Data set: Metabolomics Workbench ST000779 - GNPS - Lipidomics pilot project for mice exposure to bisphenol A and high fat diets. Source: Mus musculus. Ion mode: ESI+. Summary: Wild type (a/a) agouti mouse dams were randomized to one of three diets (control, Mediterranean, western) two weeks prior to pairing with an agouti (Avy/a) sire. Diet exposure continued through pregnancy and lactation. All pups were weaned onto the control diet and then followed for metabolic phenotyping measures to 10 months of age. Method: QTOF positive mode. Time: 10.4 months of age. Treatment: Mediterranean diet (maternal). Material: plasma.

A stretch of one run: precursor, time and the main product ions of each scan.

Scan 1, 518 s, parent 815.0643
>60%: 603.030, 621.040, 633.544
25-60%: 797.060, 815.069
5-25%: 427.012, 445.022

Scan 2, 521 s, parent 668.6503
>60%: 618.618, 668.657
25-60%: 650.645
5-25%: 264.270, 282.280, 300.290, 600.613, 618.185, 632.635
<5%: 250.253, 318.301, 368.390

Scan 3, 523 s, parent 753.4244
>60%: 579.535
25-60%: 753.429
5-25%: 694.538, 694.679

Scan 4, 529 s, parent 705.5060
>60%: 663.533
25-60%: 705.502
5-25%: 650.567, 651.573
<5%: 579.358, 633.637, 647.561

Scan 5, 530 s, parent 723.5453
>60%: 723.545
25-60%: 663.524
5-25%: 323.225, 341.237, 679.588
<5%: 341.307, 379.251, 397.263, 607.496, 647.560, 705.506, 705.652, 706.508, 714.623

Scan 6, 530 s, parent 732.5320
>60%: 723.544
25-60%: 341.237, 647.557, 663.522
5-25%: 323.226, 732.539
<5%: 379.253

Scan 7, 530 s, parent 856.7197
>60%: 647.558, 856.713
25-60%: 723.542, 732.536
5-25%: 184.073, 341.235, 663.524
<5%: 761.505, 773.544

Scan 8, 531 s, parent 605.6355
>60%: 371.055
25-60%: 195.036
5-25%: 268.947, 310.998, 329.007, 565.082
<5%: 343.316, 353.046

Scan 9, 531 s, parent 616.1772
>60%: 371.055, 616.178
5-25%: 195.035, 310.999, 329.007, 557.167, 605.548
<5%: 217.017, 268.950, 295.008, 343.314, 353.043, 565.087

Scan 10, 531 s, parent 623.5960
>60%: 616.176
5-25%: 329.008, 371.055, 557.166
<5%: 195.036, 310.996, 498.148, 565.083, 605.555

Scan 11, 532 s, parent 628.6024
>60%: 616.179
25-60%: 610.579
5-25%: 329.007, 341.312, 343.310, 371.056, 557.162
<5%: 342.311

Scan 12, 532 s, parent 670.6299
>60%: 610.577
5-25%: 341.305, 342.309, 343.312, 608.572, 609.572, 670.638
<5%: 344.316, 645.611

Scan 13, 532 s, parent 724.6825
>60%: 610.578, 664.529, 724.683
25-60%: 683.630
5-25%: 100.113, 323.226, 324.229, 341.238, 341.307, 342.242, 608.569, 609.572, 645.616, 670.630

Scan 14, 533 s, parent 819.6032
>60%: 810.603
25-60%: 195.036, 616.177, 724.552
5-25%: 184.073, 610.581, 664.529, 724.679, 810.206, 819.609

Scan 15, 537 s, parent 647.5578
>60%: 647.552
25-60%: 441.293
5-25%: 291.115, 347.178, 385.231, 591.396, 607.568, 645.415, 645.514
<5%: 147.116, 189.163, 235.052, 403.240, 423.208

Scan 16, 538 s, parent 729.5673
>60%: 647.560, 672.627
25-60%: 729.563
5-25%: 647.460, 669.546

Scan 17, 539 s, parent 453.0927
>60%: 259.065
25-60%: 217.018
5-25%: 453.094

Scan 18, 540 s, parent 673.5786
>60%: 673.575
25-60%: 259.065
5-25%: 217.018, 453.094
<5%: 393.035, 615.191, 617.452, 671.473

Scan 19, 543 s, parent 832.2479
>60%: 832.236
5-25%: 355.070, 656.170
<5%: 221.084, 239.094, 281.051, 299.061, 415.036, 429.089, 503.107, 521.139, 594.169, 638.158, 649.518

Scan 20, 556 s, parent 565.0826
>60%: 371.055
5-25%: 195.036, 329.008, 369.343, 565.084
<5%: 310.998, 397.368

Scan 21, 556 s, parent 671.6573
>60%: 636.602
25-60%: 371.055
5-25%: 195.036, 329.008
<5%: 341.305, 342.308, 369.338, 370.341

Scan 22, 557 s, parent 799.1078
>60%: 411.047
25-60%: 217.018, 605.075, 636.600
5-25%: 587.056, 711.572, 781.081, 799.107

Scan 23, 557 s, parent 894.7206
>60%: 411.047, 894.726
25-60%: 217.018, 605.076
5-25%: 587.053, 636.598, 781.083, 799.107
<5%: 671.625, 700.660, 711.572

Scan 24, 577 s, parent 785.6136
>60%: 785.602
5-25%: 184.073, 397.368, 703.622
<5%: 185.077, 264.270, 314.987, 396.992, 503.502, 602.528, 725.605, 726.510, 743.627, 783.136

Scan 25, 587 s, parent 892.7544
>60%: 571.472, 847.682
25-60%: 547.472, 875.713
5-25%: 545.457, 573.488, 577.520, 595.472, 597.489, 619.529, 621.488, 623.504, 625.520, 647.505

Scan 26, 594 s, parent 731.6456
>60%: 691.663, 731.654
5-25%: 341.307, 425.396, 597.488, 726.698

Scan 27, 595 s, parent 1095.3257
>60%: 949.730, 1054.302
5-25%: 355.072, 429.089, 503.106, 1053.918, 1095.323
<5%: 299.063, 645.488, 901.720

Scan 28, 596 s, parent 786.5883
>60%: 573.488, 623.505
5-25%: 184.073, 337.274, 547.472

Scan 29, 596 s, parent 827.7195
>60%: 786.604, 827.714
25-60%: 573.486, 623.504
5-25%: 184.074, 337.278, 547.474
<5%: 549.485, 571.472, 599.507

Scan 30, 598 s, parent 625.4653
>60%: 625.470
25-60%: 237.084
5-25%: 137.017, 177.040, 195.037, 203.090, 219.084, 259.116, 285.172, 303.179, 431.107, 551.409
<5%: 167.016, 285.148

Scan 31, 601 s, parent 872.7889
>60%: 575.499, 576.507, 577.512, 599.497, 853.732, 855.737
25-60%: 573.486, 574.492, 598.492, 601.512
5-25%: 572.476, 597.490, 600.506, 837.727

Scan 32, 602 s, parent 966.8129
>60%: 966.815
25-60%: 911.783
5-25%: 603.537, 879.745
<5%: 88.077, 599.506, 667.531, 949.787

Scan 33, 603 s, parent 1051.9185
>60%: 970.790, 1051.917
25-60%: 649.520
5-25%: 184.073, 623.504, 625.517, 953.766
<5%: 339.290, 671.507, 673.518, 1033.931

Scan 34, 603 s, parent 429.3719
>60%: 429.374
25-60%: 165.091
5-25%: 149.098, 163.113, 195.036, 329.010, 371.055
<5%: 175.111, 177.093, 187.109, 191.108, 193.059, 247.165, 401.342

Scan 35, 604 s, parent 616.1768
>60%: 599.503
25-60%: 616.176
5-25%: 597.486
<5%: 557.161

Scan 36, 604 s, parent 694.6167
>60%: 599.500, 616.175
25-60%: 579.535
5-25%: 557.166, 597.484, 694.616

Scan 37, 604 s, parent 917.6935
>60%: 858.755, 917.702
25-60%: 561.487, 599.503, 601.516
5-25%: 559.475, 575.505, 841.732
<5%: 547.469, 549.494, 563.502, 585.493

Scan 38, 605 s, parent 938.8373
>60%: 917.702
25-60%: 858.753
5-25%: 59.063, 561.487, 599.502, 601.519, 917.803
<5%: 559.469, 575.503, 841.736, 853.714

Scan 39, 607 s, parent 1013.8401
>60%: 951.745
5-25%: 647.501, 928.749, 1013.830

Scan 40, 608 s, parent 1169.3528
>60%: 928.744, 951.744
25-60%: 1013.729, 1013.829
5-25%: 1169.355
<5%: 647.507, 953.754

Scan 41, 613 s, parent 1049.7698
>60%: 625.519, 651.535, 972.802
25-60%: 195.035, 1049.773
5-25%: 339.290, 627.537, 649.519, 673.518, 955.775

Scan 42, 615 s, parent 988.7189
>60%: 954.761
25-60%: 903.742, 968.830, 988.718

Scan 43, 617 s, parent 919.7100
>60%: 919.719
25-60%: 589.521, 886.788
5-25%: 587.504, 599.505, 601.519, 869.761
<5%: 575.502, 603.539, 615.534

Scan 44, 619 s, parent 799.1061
>60%: 411.046
25-60%: 217.017, 605.075, 786.603
5-25%: 523.472, 549.489, 551.504, 587.056, 603.029, 627.533, 796.742, 797.054, 799.106

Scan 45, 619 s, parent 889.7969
>60%: 575.503, 889.797
25-60%: 577.518, 601.519, 603.535
5-25%: 59.063
<5%: 265.253

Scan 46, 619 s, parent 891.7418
>60%: 889.797, 891.751
5-25%: 575.503, 577.520, 601.519, 603.535
<5%: 59.064

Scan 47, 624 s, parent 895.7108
>60%: 857.759, 895.719
5-25%: 601.520, 839.755
<5%: 575.503, 577.518, 758.573

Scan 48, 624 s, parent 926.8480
>60%: 629.550, 909.791
25-60%: 578.523, 579.526, 599.504, 601.520, 627.535, 905.759
5-25%: 577.520, 603.535, 604.540, 605.542, 626.523, 653.543

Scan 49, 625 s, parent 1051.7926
>60%: 1005.789
25-60%: 1000.837
5-25%: 195.035, 653.547, 956.775, 1051.792
<5%: 965.822

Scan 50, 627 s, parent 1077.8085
>60%: 982.794
5-25%: 195.035, 1077.805

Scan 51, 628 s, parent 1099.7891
>60%: 905.757, 982.791
25-60%: 1077.805, 1099.795
5-25%: 195.036, 1077.924
<5%: 982.887

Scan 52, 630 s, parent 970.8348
>60%: 931.773, 947.750

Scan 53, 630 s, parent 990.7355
>60%: 931.774, 947.749, 970.792
25-60%: 990.739
5-25%: 603.032, 905.753, 932.775
<5%: 797.060

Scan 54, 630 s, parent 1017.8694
>60%: 931.771, 947.749, 991.851
25-60%: 932.775, 970.797, 990.740, 991.737, 1017.858
5-25%: 905.766, 906.766, 933.787, 970.855, 970.886, 990.837

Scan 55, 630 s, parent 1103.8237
>60%: 195.035, 931.774, 932.775, 947.747, 991.844, 1017.759
25-60%: 990.847, 1017.870, 1103.821
5-25%: 905.768, 970.784, 970.816, 990.743, 991.751

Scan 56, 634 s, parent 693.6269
>60%: 577.520
25-60%: 370.356, 371.359
5-25%: 369.353, 372.363, 653.549, 693.628

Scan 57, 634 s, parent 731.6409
>60%: 370.356, 371.360, 577.521
25-60%: 369.351, 372.362, 693.631
5-25%: 59.065, 653.549
<5%: 161.130, 162.139, 176.149, 653.520, 676.607

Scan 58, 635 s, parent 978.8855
>60%: 603.536, 679.567, 961.826
5-25%: 323.274, 339.290, 341.285, 629.550, 653.552, 917.828, 943.810, 975.752
<5%: 655.566, 657.584, 681.582

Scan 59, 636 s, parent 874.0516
>60%: 629.548
25-60%: 603.534, 859.776
5-25%: 577.521

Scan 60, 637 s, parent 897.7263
>60%: 629.548
25-60%: 603.534, 859.777, 873.773
5-25%: 576.506, 577.518
<5%: 575.493, 575.525, 599.509, 600.504, 614.620, 615.627, 841.780

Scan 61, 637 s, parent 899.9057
>60%: 897.742
5-25%: 600.507, 603.535, 629.551, 859.777, 873.774, 897.883
<5%: 577.525, 599.504, 602.524

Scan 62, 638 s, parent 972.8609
>60%: 958.794
25-60%: 962.822, 972.862

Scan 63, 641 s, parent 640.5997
>60%: 371.359
5-25%: 195.034, 369.352, 371.055
<5%: 147.117, 148.120, 149.127, 161.130, 162.136, 176.151, 245.218, 289.282, 371.326

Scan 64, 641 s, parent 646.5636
>60%: 371.360
25-60%: 369.352
5-25%: 195.034, 371.048, 640.596, 646.564
<5%: 175.148

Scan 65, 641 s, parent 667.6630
>60%: 369.352, 370.356
<5%: 147.116, 161.132

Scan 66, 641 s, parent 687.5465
>60%: 369.352, 370.356
25-60%: 687.547
5-25%: 147.116, 161.132, 667.620
<5%: 175.148, 243.212, 259.242

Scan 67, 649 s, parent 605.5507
>60%: 605.550
5-25%: 217.018, 383.368, 411.046, 589.554
<5%: 247.242, 265.253, 267.267, 395.070, 603.640

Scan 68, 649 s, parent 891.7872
>60%: 871.774
25-60%: 891.777
5-25%: 579.534, 589.557, 601.521, 886.818

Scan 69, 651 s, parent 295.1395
>60%: 195.036, 237.083
5-25%: 116.968

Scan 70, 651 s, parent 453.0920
>60%: 259.065
25-60%: 217.017, 381.351
5-25%: 453.093

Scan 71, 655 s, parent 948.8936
>60%: 897.790
25-60%: 892.796, 948.885
5-25%: 897.572, 897.710

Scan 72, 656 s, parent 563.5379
>60%: 397.382, 563.538
25-60%: 537.525
5-25%: 369.351, 371.365, 397.336
<5%: 175.146, 238.998, 243.215, 287.283, 314.987, 315.312, 396.990, 397.212

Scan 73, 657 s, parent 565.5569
>60%: 565.556
5-25%: 371.053, 397.382, 563.540
<5%: 57.073, 71.088, 85.102, 195.036, 310.996, 329.009, 369.351, 371.362, 537.523, 563.772

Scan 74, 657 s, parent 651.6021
>60%: 565.555, 647.574
5-25%: 363.328, 371.056, 651.607
<5%: 369.347

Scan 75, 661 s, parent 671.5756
>60%: 633.582, 671.574
5-25%: 617.588
<5%: 303.231, 617.180

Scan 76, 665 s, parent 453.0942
>60%: 259.065
25-60%: 217.018, 453.095

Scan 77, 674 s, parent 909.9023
>60%: 608.571
25-60%: 607.567
5-25%: 895.813

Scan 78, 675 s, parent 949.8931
>60%: 921.827
5-25%: 913.818

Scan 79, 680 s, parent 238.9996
>60%: 239.000
25-60%: 197.041
5-25%: 116.968, 163.075, 196.039, 197.092
<5%: 117.972, 152.070, 152.890, 155.044, 170.081, 180.978, 195.036, 196.952

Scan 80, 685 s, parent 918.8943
>60%: 619.603, 621.619, 918.888
25-60%: 617.587, 645.620
5-25%: 593.586, 603.535, 892.871, 901.861
<5%: 575.503, 577.519, 591.571, 647.634

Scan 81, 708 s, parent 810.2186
>60%: 616.178, 810.207

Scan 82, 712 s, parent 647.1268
>60%: 259.065, 453.094
25-60%: 217.018
5-25%: 411.047, 452.980, 628.995, 647.121
<5%: 587.053

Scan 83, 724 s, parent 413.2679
>60%: 413.267
25-60%: 217.018, 218.022, 219.023, 269.004, 311.015
5-25%: 195.036, 232.983, 250.994, 287.015, 293.004, 329.025, 353.061, 371.055

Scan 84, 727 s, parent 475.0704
>60%: 239.000
25-60%: 259.065, 475.077
5-25%: 195.036, 217.018, 237.083, 238.087, 239.089, 251.047, 307.110, 363.174, 393.037, 419.235, 441.989

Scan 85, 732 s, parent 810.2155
>60%: 616.176, 810.206

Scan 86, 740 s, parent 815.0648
>60%: 603.031, 621.041, 797.061
25-60%: 445.022, 815.071
5-25%: 427.013

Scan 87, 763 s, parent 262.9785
>60%: 262.982
25-60%: 104.993
5-25%: 143.056, 161.066, 180.978, 198.989, 203.114
<5%: 101.009, 162.006, 179.076, 180.017, 195.035, 220.970, 221.091

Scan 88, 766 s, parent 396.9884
>60%: 314.987, 396.990
25-60%: 332.997
5-25%: 239.000, 295.038
<5%: 217.019, 277.026, 313.050, 336.977, 337.083, 338.959, 354.981

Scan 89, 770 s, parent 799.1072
>60%: 411.047
25-60%: 217.018, 605.075
5-25%: 587.059, 799.103

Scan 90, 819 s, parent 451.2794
>60%: 390.973, 408.984
25-60%: 451.279
5-25%: 59.063, 195.036, 214.955, 232.965, 250.977, 304.862, 322.873, 324.887, 366.899, 408.911, 426.991

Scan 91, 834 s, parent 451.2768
>60%: 390.970, 408.984
25-60%: 451.280
5-25%: 59.063, 143.154, 195.035, 214.953, 232.964, 269.003, 304.865, 322.872, 324.889, 408.908, 426.992
